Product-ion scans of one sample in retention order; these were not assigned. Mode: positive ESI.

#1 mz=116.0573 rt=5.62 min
+++ 50-100%: 91.056
++ 10-50%: 71.031, 74.098

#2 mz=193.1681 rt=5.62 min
+++ 50-100%: 160.120
++ 10-50%: 131.085, 132.089, 159.117, 161.123, 191.162
+ 0-10%: 117.070, 118.073, 133.092

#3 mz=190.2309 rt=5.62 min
+++ 50-100%: 131.085, 159.117
++ 10-50%: 117.070, 160.120
+ 0-10%: 132.089

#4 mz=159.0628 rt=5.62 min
+++ 50-100%: 131.085
++ 10-50%: 117.070, 132.089

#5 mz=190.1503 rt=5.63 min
+++ 50-100%: 131.085, 159.117
++ 10-50%: 160.120
+ 0-10%: 117.070, 132.089

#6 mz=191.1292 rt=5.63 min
+++ 50-100%: 131.086, 159.117
++ 10-50%: 117.070, 160.120
+ 0-10%: 132.089

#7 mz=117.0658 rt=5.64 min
+++ 50-100%: 115.054
++ 10-50%: 91.055

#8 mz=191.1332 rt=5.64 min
+++ 50-100%: 131.085, 159.117
++ 10-50%: 160.120
+ 0-10%: 117.070, 132.089

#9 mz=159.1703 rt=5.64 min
+++ 50-100%: 131.086
++ 10-50%: 117.070, 132.089

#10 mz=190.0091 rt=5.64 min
+++ 50-100%: 131.085, 159.117
++ 10-50%: 117.070, 160.120
+ 0-10%: 132.089

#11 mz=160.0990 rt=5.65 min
+++ 50-100%: 131.086
++ 10-50%: 117.070, 132.089

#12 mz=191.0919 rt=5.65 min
+++ 50-100%: 131.086, 159.117
++ 10-50%: 160.120
+ 0-10%: 117.070, 132.089

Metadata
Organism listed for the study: Law enforcement seizures, Powder
Study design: Forty-two seized new psychoactive substance powders were dissolved in methanol and analysed by LC-HRMS to test spectrum-based screening against a crowd-sourced consensus fragment library. Each sample is a different compound, so there are no experimental groups to compare.
Preparation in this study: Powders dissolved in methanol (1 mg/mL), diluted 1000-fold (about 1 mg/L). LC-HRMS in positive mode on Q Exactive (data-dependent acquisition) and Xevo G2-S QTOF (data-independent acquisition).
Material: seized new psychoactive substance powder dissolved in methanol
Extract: methanol
Title: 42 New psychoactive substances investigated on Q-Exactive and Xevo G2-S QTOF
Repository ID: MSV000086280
